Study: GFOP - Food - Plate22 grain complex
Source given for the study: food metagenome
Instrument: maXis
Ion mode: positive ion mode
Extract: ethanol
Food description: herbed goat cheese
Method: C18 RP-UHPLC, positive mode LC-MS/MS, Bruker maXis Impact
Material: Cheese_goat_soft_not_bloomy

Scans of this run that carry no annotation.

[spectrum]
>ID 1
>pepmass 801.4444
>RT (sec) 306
	437.1977[9999]
	169.1318[9374]
	409.2036[8422]
	338.1306[7416]
	342.2352[6528]
	183.1467[4726]
	197.1275[3996]
	211.1399[3879]
	550.2800[2695]
	343.2382[2198]

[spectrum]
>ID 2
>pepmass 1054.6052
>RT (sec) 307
	1054.6052[9999]
	647.3315[5146]
	292.1257[2890]
	421.1666[2627]
	227.1726[2624]
	441.3013[2336]
	136.0742[1971]
	518.2911[1899]
	648.3345[1788]
	199.1781[1442]

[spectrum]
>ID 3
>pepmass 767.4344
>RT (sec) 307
	227.0999[9999]
	491.2440[5126]
	326.1666[4399]
	199.1054[3332]
	265.1513[2311]
	728.4729[1935]
	448.7839[1610]
	492.2474[1487]
	228.1029[1183]
	471.2177[1150]

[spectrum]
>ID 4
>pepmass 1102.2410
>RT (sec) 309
	326.1671[9999]
	1102.2416[7074]
	169.1319[5141]
	197.1264[4973]
	292.1243[3178]
	729.3859[2074]
	327.1691[1666]
	420.1866[1538]
	402.1734[1341]
	211.1418[1304]

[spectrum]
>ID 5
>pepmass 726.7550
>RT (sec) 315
	156.1369[9999]
	269.2197[3571]
	297.2144[3352]
	717.3723[2624]
	231.1685[2286]
	460.2751[1860]
	588.3348[1271]
	157.1404[1172]
	421.1658[1115]
	86.0965[1055]

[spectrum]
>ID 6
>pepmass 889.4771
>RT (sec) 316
	491.2417[9999]
	227.1009[7358]
	326.1668[6318]
	199.1056[3025]
	298.1705[2553]
	735.3594[2433]
	471.2164[2306]
	245.1226[2223]
	217.1328[2134]
	265.1528[2121]

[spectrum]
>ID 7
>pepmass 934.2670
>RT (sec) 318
	726.8915[9999]
	727.3902[6581]
	244.1631[4116]
	296.1944[3874]
	727.8955[3869]
	197.1265[3769]
	541.2883[3728]
	183.1481[3645]
	870.4645[3420]
	341.2148[3396]

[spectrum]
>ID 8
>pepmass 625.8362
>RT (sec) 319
	623.0258[9999]
	622.0206[4148]
	624.0263[1722]
	541.0045[808]
	539.9980[742]
	120.0798[635]
	477.9841[507]
	326.1681[428]
	227.1005[422]
	559.0109[375]

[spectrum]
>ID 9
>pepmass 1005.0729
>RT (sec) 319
	136.0746[9999]
	421.1686[7118]
	292.1245[6474]
	1005.0720[6249]
	169.1313[4863]
	211.1415[3925]
	197.1264[3818]
	231.1685[3718]
	181.0966[3530]
	258.1061[3464]

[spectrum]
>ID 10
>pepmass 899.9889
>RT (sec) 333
	583.3176[9999]
	227.1004[8520]
	613.3259[8285]
	340.1613[8012]
	489.2328[7070]
	263.1389[4580]
	541.2889[4016]
	809.4102[3742]
	738.8859[3681]
	739.3932[3681]

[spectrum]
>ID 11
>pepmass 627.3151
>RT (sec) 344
	624.0266[9999]
	627.3128[3503]
	542.0005[1185]
	625.0275[1006]
	623.0219[1000]
	147.0473[826]
	395.9720[514]

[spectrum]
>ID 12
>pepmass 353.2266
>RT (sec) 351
	353.2267[9999]
	231.0263[3645]
	233.0435[989]
	175.0374[606]
	215.0346[570]
	230.0179[537]
	203.0310[386]
	218.0215[386]
	232.0288[342]
	234.0411[232]

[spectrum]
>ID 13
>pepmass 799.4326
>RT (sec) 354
	799.4347[9999]
	227.0998[2485]
	491.2399[1312]
	199.1045[735]
	326.1661[644]
	726.3970[601]
	298.1761[595]
	265.1524[577]
	136.0751[559]
	253.1583[559]

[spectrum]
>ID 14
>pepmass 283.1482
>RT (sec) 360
	201.0527[9999]
	135.0432[3193]
	143.0484[2264]
	171.0428[2119]
	115.0539[1817]
	173.0578[993]
	202.0565[652]
	159.0428[611]
	151.0977[424]
	112.0754[245]

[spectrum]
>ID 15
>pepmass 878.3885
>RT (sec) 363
	308.1224[9999]
	309.1257[1838]
	326.1327[1326]
	327.1355[243]
	593.2548[223]
	310.1280[194]
	349.1471[106]

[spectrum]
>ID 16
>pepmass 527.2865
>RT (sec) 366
	286.1409[9999]
	201.0529[2998]
	242.1514[2534]
	287.1447[2114]
	243.1551[635]
	202.0557[484]
	135.0432[368]
	112.0748[232]
	288.1475[223]
	179.1283[184]

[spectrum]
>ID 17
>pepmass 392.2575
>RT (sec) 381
	392.2583[9999]
	214.1583[1996]
	146.0963[779]
	228.1716[662]
	328.2964[582]
	160.1092[549]
	215.1587[468]
	186.1254[443]
	147.1016[324]
	174.1251[299]

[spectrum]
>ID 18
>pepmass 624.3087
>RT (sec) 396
	622.0232[9999]
	312.1569[1141]
	540.0012[981]
	227.0683[701]
	477.9847[352]
	558.0126[348]
	112.0754[248]
	313.1602[218]
	475.9906[211]
	393.9668[210]

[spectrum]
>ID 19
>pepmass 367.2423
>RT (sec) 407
	367.2427[9999]
	365.1042[1022]
	256.2269[583]

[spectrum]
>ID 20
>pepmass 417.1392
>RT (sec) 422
	417.1403[9999]
	273.0236[1926]
	274.0311[231]

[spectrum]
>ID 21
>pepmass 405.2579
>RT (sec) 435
	405.2585[9999]
	304.2261[1147]
	129.0164[470]
	258.2177[387]

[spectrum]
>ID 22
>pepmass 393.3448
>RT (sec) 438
	393.3445[9999]
	307.3093[3003]
	308.3127[956]
	307.2718[312]
	309.3121[182]

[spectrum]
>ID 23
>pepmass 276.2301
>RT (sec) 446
	149.0224[9999]
	152.1048[3025]
	167.1279[2479]
	276.2311[1394]
	96.0432[619]
	124.0768[515]
	121.0272[493]
	166.1201[457]
	274.2733[412]
	67.0563[341]

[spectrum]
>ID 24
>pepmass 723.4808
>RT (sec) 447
	723.4787[9999]
	359.2545[853]
	184.0720[247]
	279.2664[199]
	360.2629[191]
	364.2579[189]
	263.1364[144]
	438.2930[134]
	135.1147[128]

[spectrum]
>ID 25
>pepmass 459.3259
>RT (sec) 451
	459.3250[9999]
	133.0883[393]
	140.0676[379]
	457.3323[339]

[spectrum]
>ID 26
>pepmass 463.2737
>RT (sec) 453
	463.2750[9999]
	460.2712[1571]
	460.7662[1293]
	133.0858[1257]
	121.0655[652]
	215.0856[514]

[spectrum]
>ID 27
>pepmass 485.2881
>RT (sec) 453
	485.2878[9999]
	482.2820[2364]
	482.7815[1543]
	451.2278[864]
	247.2085[624]
	149.0995[504]
	237.0981[504]

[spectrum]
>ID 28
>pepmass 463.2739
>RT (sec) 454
	463.2731[9999]
	460.7676[1781]
	461.2643[833]
	460.2609[826]
	407.2029[752]
	93.0689[565]
	121.0638[551]
	147.0781[538]

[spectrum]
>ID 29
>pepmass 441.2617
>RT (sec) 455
	441.2603[9999]
	438.2537[6703]
	438.7501[3586]
	438.5040[1982]
	121.0667[1588]
	439.5036[1437]
	439.2542[1422]
	207.0531[1332]
	416.2385[1256]
	232.0857[1195]

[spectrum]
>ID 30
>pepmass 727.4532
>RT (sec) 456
	727.4541[9999]
	247.2043[59]
	184.0717[55]
	133.0867[51]

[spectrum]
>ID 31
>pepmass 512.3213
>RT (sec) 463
	512.3210[9999]
	509.3167[873]
	89.0593[784]
	133.0865[710]
	177.1129[447]
	509.8097[364]
	144.0756[281]
	333.1841[225]

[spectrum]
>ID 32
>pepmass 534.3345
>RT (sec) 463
	534.3347[9999]
	531.3370[1150]
	333.1903[593]
	133.0870[507]
	468.2903[495]

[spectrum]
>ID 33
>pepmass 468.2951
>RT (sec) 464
	468.2966[9999]
	465.2844[1509]
	89.0609[922]
	465.7861[901]
	177.1120[886]
	357.2270[709]
	133.0850[684]
	283.1732[653]
	144.0764[516]
	375.1969[451]

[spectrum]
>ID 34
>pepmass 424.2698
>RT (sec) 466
	424.2706[9999]
	365.1028[5786]
	421.7635[4113]
	89.0582[3410]
	133.0878[3244]
	422.2672[3210]
	421.2597[3176]
	149.0121[2842]

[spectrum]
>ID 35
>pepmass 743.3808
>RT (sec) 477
	743.3802[9999]
	741.4713[613]
	599.4958[447]
	600.4927[279]
	184.0726[278]
	147.0491[225]
	701.4390[126]
	191.0719[123]
	105.0700[102]
	359.2585[101]

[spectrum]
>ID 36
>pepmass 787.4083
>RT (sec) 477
	787.4056[9999]
	649.5232[560]
	184.0731[518]
	785.5046[271]

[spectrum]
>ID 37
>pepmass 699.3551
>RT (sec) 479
	699.3539[9999]
	184.0721[564]
	697.4442[210]
	335.2590[192]
	241.0884[149]
	149.0437[128]
	147.0449[112]
	89.0585[82]

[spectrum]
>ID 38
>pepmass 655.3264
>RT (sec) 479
	655.3290[9999]
	653.4192[469]
	147.0475[328]
	651.9160[126]
	149.0420[100]
	148.0475[93]
	184.0722[79]
	652.4021[72]

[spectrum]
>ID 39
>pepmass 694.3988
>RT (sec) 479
	147.0473[9999]
	191.0726[3330]
	145.0678[3051]
	184.0723[2433]
	239.0938[2298]
	189.0896[1918]
	497.2699[1721]
	148.0501[1660]
	121.0324[1310]
	133.0856[1237]

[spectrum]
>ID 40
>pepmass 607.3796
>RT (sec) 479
	607.3828[9999]
	147.0458[8525]
	184.0716[4172]
	191.0722[3635]
	239.0940[2942]
	467.3701[2201]
	145.0685[2127]
	189.0918[1401]
	409.2279[1279]
	148.0495[1230]

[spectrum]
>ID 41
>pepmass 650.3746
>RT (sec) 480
	147.0460[9999]
	184.0735[4802]
	191.0732[3254]
	239.0946[2795]
	145.0671[1860]
	189.0923[1658]
	647.3349[1210]
	148.0491[1204]
	146.0685[980]
	133.0838[947]

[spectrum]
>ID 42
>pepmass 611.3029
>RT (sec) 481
	611.3037[9999]
	609.3905[184]
	147.0480[167]
	608.3799[101]
	149.0410[100]
	241.0919[86]
	607.8757[85]
	148.0521[74]

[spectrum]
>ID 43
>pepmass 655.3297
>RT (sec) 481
	655.3288[9999]
	184.0723[934]
	147.0470[385]
	653.4185[358]

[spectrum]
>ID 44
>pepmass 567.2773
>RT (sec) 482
	567.2769[9999]
	564.3600[307]
	563.8583[284]
	565.3877[140]

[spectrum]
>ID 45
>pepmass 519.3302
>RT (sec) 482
	519.3284[9999]
	147.0446[823]
	184.0725[732]
	145.0679[693]
	516.8254[523]
	89.0593[467]
	189.0955[381]
	133.0874[315]
	239.0930[312]
	144.0752[270]

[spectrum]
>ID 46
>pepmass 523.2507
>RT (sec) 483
	523.2497[9999]
	520.3329[853]
	519.8273[452]
	521.3398[356]
	184.0718[321]
	520.8344[143]
	520.8058[127]
	497.3253[118]

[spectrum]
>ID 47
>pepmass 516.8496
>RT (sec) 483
	145.0666[9999]
	133.0866[7651]
	147.0467[6396]
	184.0718[5375]
	333.1869[4523]
	244.2037[3469]
	377.2111[3232]

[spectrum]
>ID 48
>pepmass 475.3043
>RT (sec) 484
	475.3039[9999]
	133.0823[1031]
	472.2975[1017]
	472.8004[605]
	147.0464[571]
	177.1089[488]
	450.2789[484]
	89.0603[453]
	377.2094[446]
	333.1824[391]

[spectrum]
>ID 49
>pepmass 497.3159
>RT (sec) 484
	497.3158[9999]
	133.0845[1267]
	144.0794[782]
	494.8025[679]
	495.3541[672]
	289.1610[575]
	89.0598[526]
	494.3105[526]

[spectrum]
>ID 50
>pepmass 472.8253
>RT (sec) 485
	133.0841[9999]
	333.1827[6269]

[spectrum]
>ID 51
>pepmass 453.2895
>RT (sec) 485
	453.2894[9999]
	450.2830[934]
	144.0771[889]
	89.0600[823]
	450.7805[694]

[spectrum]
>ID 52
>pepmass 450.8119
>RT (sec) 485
	133.0840[9999]

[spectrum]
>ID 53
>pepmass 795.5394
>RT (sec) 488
	795.5376[9999]
	184.0733[104]
	133.0847[68]
	334.3358[68]
	177.1099[56]
	793.4684[55]

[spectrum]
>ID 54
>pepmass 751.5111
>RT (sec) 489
	751.5132[9999]
	184.0716[1680]
	359.2549[372]
	360.2574[197]
	611.5013[138]
	361.2599[129]

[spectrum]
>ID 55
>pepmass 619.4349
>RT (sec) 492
	619.4349[9999]
	540.0023[3222]
	558.0126[1306]
	477.9865[1295]
	393.9687[806]
	475.9898[641]
	455.9840[619]
	413.9738[463]
	415.9711[458]
	331.9522[307]

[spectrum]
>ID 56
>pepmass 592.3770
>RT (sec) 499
	592.3753[9999]
	589.3625[407]
	264.2661[391]
	589.4180[384]
	133.0850[380]
	177.1116[309]
	89.0604[306]

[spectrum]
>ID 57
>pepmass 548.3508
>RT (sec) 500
	548.3492[9999]
	177.1120[520]
	133.0851[491]
	144.0745[298]
	377.2131[278]
	333.1898[260]
	545.4028[260]
	89.0612[209]

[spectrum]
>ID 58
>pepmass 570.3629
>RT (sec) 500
	570.3632[9999]
	133.0846[468]
	89.0606[392]
	377.2083[364]
	188.1027[340]
	166.0897[329]
	537.3248[270]

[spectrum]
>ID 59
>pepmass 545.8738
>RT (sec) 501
	133.0852[9999]
	89.0613[9247]
	184.0716[8642]
	166.0909[6581]
	333.1831[4672]
	289.1665[3969]

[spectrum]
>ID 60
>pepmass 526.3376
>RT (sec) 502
	526.3359[9999]
	89.0598[447]
	133.0847[441]
	177.1122[294]
	377.2144[255]
	523.3308[235]
	333.1872[182]
	144.0764[162]
	523.8350[155]
	124.0798[130]

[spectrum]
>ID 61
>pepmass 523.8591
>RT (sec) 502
	133.0868[9999]
	89.0596[8886]
	409.1980[7011]
	265.0804[4328]
	184.0734[4023]
	247.0700[3679]
	177.1100[3640]
	377.2147[3103]
	522.3117[2949]
	521.3073[2912]

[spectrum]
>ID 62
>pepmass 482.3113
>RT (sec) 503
	482.3095[9999]
	133.0842[600]
	177.1150[460]
	377.2079[352]
	85.1003[342]
	144.0786[339]
	479.7963[333]
	333.1866[316]
	365.1006[297]
	89.0609[294]

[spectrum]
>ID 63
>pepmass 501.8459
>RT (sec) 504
	89.0601[9999]

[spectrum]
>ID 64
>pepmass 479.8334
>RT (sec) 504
	133.0869[9999]
	89.0593[7867]
	177.1081[6101]

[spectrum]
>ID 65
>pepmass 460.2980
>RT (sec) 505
	460.2972[9999]
	133.0844[1100]
	180.0984[569]
	457.3409[542]
	333.1889[498]
	457.2969[487]
	89.0600[482]
	144.0772[416]

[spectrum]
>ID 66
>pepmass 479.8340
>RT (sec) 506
	479.3326[9999]
	480.3326[3359]
	479.2617[635]

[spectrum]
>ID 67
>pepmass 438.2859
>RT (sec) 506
	438.2846[9999]
	435.2767[1446]
	435.7805[1124]
	89.0592[1067]

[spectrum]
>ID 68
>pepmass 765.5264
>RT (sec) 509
	765.5277[9999]
	184.0718[417]
	623.4980[158]
	762.4991[77]
	625.5153[73]
	393.2649[73]
	133.0847[62]

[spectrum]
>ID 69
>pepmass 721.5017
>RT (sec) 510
	721.5023[9999]
	359.2549[469]
	184.0712[235]
	677.4453[197]
	279.2656[149]
	364.2596[99]
	164.0091[77]
	360.2569[76]
	579.4622[65]
	584.5152[64]

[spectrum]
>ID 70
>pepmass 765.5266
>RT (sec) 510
	765.5286[9999]
	184.0717[2170]
	625.5115[540]
	623.5009[487]
	626.5151[194]
	621.4850[164]
	185.0728[157]
	395.3141[132]
	237.2201[124]
	762.4897[121]

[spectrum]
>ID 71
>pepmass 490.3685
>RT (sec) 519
	490.3680[9999]
	294.3109[1560]
	214.1579[861]
	393.3832[850]
	295.3168[461]
	245.1127[457]
	201.1531[449]

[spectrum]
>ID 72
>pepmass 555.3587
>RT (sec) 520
	555.3578[9999]
	133.0854[358]
	553.2589[224]
	377.2127[183]
	166.0908[164]
	144.0779[158]

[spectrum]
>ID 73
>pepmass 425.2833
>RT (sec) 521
	425.2867[9999]
	365.1051[720]

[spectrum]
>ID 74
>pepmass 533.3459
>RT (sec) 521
	533.3444[9999]
	177.1095[453]
	133.0840[394]
	184.0712[195]
	144.0746[184]

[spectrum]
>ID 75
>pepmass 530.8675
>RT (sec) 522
	133.0847[9999]
	144.0748[9403]
	166.0897[6269]
	377.2107[6044]
	89.0595[5820]

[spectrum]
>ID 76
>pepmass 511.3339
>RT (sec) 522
	511.3305[9999]
	133.0852[479]
	89.0603[283]
	177.1130[198]
	166.0903[193]
	333.1857[177]

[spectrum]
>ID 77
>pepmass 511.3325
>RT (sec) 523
	511.3321[9999]
	89.0603[292]
	177.1089[290]
	221.1375[238]
	133.0869[217]

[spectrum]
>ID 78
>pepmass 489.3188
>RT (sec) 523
	489.3182[9999]
	144.0748[327]
	177.1037[318]
	89.0615[315]
	333.1862[299]
	214.1586[292]
	481.2543[280]

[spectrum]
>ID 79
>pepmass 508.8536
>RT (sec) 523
	89.0587[9999]

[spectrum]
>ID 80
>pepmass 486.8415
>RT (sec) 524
	133.0861[9999]
	89.0618[9232]
	333.1791[4765]

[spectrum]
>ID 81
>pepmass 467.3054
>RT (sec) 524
	467.3070[9999]
	89.0612[687]
	333.1847[651]
	133.0894[517]

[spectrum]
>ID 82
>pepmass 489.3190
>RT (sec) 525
	489.3202[9999]
	133.0841[485]

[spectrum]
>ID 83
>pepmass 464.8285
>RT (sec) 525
	377.2122[9999]
	375.1869[5746]

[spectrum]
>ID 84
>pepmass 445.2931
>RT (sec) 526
	445.2916[9999]
	89.0616[1551]

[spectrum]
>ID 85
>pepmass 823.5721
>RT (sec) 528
	823.5706[9999]
	184.0713[111]
	133.0893[72]

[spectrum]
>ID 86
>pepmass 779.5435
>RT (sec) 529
	779.5447[9999]
	184.0722[7304]
	185.0759[460]
	86.0970[165]
	124.9995[146]

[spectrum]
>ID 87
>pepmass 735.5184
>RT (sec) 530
	735.5184[9999]
	359.2564[1034]
	184.0709[608]
	599.4992[594]
	378.2758[255]
	293.2810[243]
	360.2575[208]
	313.2747[204]
	387.2905[197]
	280.2976[149]

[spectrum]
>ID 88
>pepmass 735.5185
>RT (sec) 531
	735.5185[9999]
	359.2563[1467]
	184.0714[964]
	599.4993[597]
	360.2607[340]
	595.5033[275]
	378.2722[238]
	313.2725[233]
	293.2833[189]
	365.1015[182]

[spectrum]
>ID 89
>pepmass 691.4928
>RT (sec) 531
	691.4920[9999]
	184.0725[1326]
	185.0769[118]
	133.0848[75]
	395.2753[55]
	124.9983[52]

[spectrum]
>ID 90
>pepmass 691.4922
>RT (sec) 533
	691.4922[9999]
	184.0716[2007]
	185.0738[175]
	395.2687[76]
	549.4822[65]
	689.5493[61]

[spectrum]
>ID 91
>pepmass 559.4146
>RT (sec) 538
	559.4156[9999]
	223.0618[336]
	357.0688[241]
	301.0544[216]
	285.0093[211]
	283.0389[197]
	224.0639[173]
	227.0389[171]
	287.0092[163]
	225.0589[159]

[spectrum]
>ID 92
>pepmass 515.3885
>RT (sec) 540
	515.3872[9999]
	184.0719[1301]

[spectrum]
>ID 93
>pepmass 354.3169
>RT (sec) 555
	184.0719[9999]
	264.2669[7826]
	125.0000[2663]
	86.0969[1178]
	265.2665[997]
	185.0742[669]
	98.9859[439]
	236.2373[363]
	96.0824[336]
	117.0735[320]

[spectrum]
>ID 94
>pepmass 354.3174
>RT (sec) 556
	184.0716[9999]
	264.2672[6962]
	125.0003[1625]
	265.2699[1330]
	86.0971[668]
	185.0747[622]
	99.0639[353]
	236.2414[351]
	82.0652[274]
	186.0759[263]

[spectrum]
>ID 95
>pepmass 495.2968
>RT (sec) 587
	495.2977[9999]
	184.0773[416]

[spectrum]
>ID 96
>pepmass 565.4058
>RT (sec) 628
	565.4062[9999]
	411.3439[3852]
	365.2303[1633]
	433.3298[1614]
	412.3511[1484]
	184.0732[1456]
	310.3106[1395]
	155.0686[1355]
	337.1961[1266]
	243.1611[1137]

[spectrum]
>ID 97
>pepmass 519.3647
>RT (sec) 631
	519.3632[9999]
	184.0731[8876]
	409.3304[2688]
	215.1254[1600]
	431.3122[1560]
	410.3380[1048]
	237.1098[676]
	185.0776[535]
	125.0002[485]
	411.3342[451]

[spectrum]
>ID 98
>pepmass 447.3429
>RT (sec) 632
	447.3442[9999]
	321.2028[554]
	445.2428[390]

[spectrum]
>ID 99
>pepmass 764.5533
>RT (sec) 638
	627.5327[9999]
	341.3043[3132]
	628.5364[3054]
	184.0729[1592]
	203.1791[554]
	330.2794[553]
	342.3078[438]
	267.2674[329]
	361.2718[319]
	395.3147[254]

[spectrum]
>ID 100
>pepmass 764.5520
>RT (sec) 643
	627.5329[9999]
	628.5361[3071]
	341.3044[2822]
	184.0725[1522]
	203.1788[558]
	330.2780[530]
	342.3069[467]
	267.2677[367]
	361.2735[268]
	703.4632[254]

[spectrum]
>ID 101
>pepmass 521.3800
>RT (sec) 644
	521.3796[9999]
	355.2847[3398]
	327.2523[2990]
	184.0723[1741]
	377.2644[1496]
	349.2362[1362]
	155.1434[1224]
	127.1112[1207]
	383.3158[995]
	328.2585[734]

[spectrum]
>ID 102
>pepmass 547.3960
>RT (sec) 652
	547.3953[9999]
	437.3616[1780]
	409.3330[1117]
	184.0724[1115]
	243.1596[915]
	265.1413[817]
	459.3442[748]
	271.1891[441]
	99.0801[361]
	410.3373[330]

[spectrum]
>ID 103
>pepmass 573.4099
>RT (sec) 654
	573.4104[9999]
	435.3433[1622]
	271.1880[1087]
	293.1682[892]
	463.3777[808]
	184.0729[781]
	457.3275[752]
	436.3459[713]
	507.3961[708]
	407.3166[641]

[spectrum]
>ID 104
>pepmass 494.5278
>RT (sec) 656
	494.5305[9999]
	492.5114[1219]
	492.5474[1002]
	270.2799[464]

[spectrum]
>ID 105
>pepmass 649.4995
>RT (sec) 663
	647.4837[9999]
	649.4962[4008]
	321.2388[1399]
	475.3377[892]
	531.4016[642]
	646.4754[632]
	503.3646[519]
	477.3456[417]
	355.2820[405]
	293.2076[396]

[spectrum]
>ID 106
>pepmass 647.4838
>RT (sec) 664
	647.4831[9999]
	645.4697[2558]
	321.2423[1378]
	475.3396[928]
	531.4000[904]
	355.2841[785]
	503.3710[695]
	327.2536[681]
	293.2064[632]
	323.2531[352]

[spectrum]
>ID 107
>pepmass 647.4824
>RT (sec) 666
	647.4842[9999]
	645.4642[3745]
	293.2093[820]
	531.3998[686]
	327.2483[680]
	475.3386[633]
	383.3183[628]
	321.2366[594]
	389.2326[553]
	263.1601[495]

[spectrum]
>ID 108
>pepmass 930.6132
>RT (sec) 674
	930.6136[9999]
	649.4069[485]
	928.1340[384]
	708.4556[373]
	765.5051[365]
	603.5333[346]
	578.5198[337]
	417.2441[332]
	881.5838[321]
	475.2834[313]

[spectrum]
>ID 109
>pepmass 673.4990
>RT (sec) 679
	673.5023[9999]
	319.2224[2024]
	585.4429[1140]
	321.2378[933]
	355.2890[738]
	445.2938[581]
	563.4687[503]
	501.3537[464]
	547.4695[436]
	586.4445[436]

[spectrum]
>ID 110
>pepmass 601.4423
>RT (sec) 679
	601.4419[9999]
	299.2240[2142]
	463.3758[1483]
	435.3453[972]
	464.3771[792]
	485.3634[612]
	321.2062[552]
	127.1088[540]

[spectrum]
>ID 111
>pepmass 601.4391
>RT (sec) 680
	601.4436[9999]
	299.2202[1924]
	321.2036[1001]
	513.3869[913]
	407.3163[859]
	435.3490[486]
	491.4069[481]
	464.3792[432]
	300.2137[427]
	485.3514[417]

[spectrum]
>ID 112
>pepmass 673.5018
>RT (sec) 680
	673.4985[9999]
	319.2239[1667]
	383.3131[895]
	320.2282[777]
	557.4187[497]
	356.2854[407]
	585.4335[398]
	291.1937[393]
	503.3888[374]
	670.4230[370]

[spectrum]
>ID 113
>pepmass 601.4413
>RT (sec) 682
	601.4421[9999]
	299.2185[1267]
	491.4069[856]
	321.2024[710]
	155.1442[589]
	513.3885[577]
	407.3093[484]
	492.4133[469]
	429.2993[350]
	300.2246[318]

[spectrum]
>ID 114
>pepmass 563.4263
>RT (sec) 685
	563.4260[9999]
	561.4447[1514]
	369.2990[1121]
	425.3663[964]
	453.3925[960]
	341.2662[563]
	285.2054[461]
	271.1940[457]
	383.3152[448]
	561.3218[448]

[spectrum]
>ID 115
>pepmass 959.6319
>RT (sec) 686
	959.6331[9999]
	957.1541[765]
	957.6525[724]
	603.5355[688]
	316.2054[441]
	87.0464[400]
	649.3950[392]
	765.4851[364]
	823.5370[348]
	707.4601[340]

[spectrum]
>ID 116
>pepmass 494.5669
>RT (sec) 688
	494.5642[9999]
	492.5520[2040]

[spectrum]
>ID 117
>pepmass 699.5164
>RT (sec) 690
	699.5145[9999]
	317.2079[1843]
	611.4594[1374]
	319.2214[814]
	289.1776[695]
	409.3322[512]
	383.3197[431]
	613.4808[420]
	411.3575[410]

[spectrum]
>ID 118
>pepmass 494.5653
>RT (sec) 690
	494.5658[9999]
	492.5479[1644]
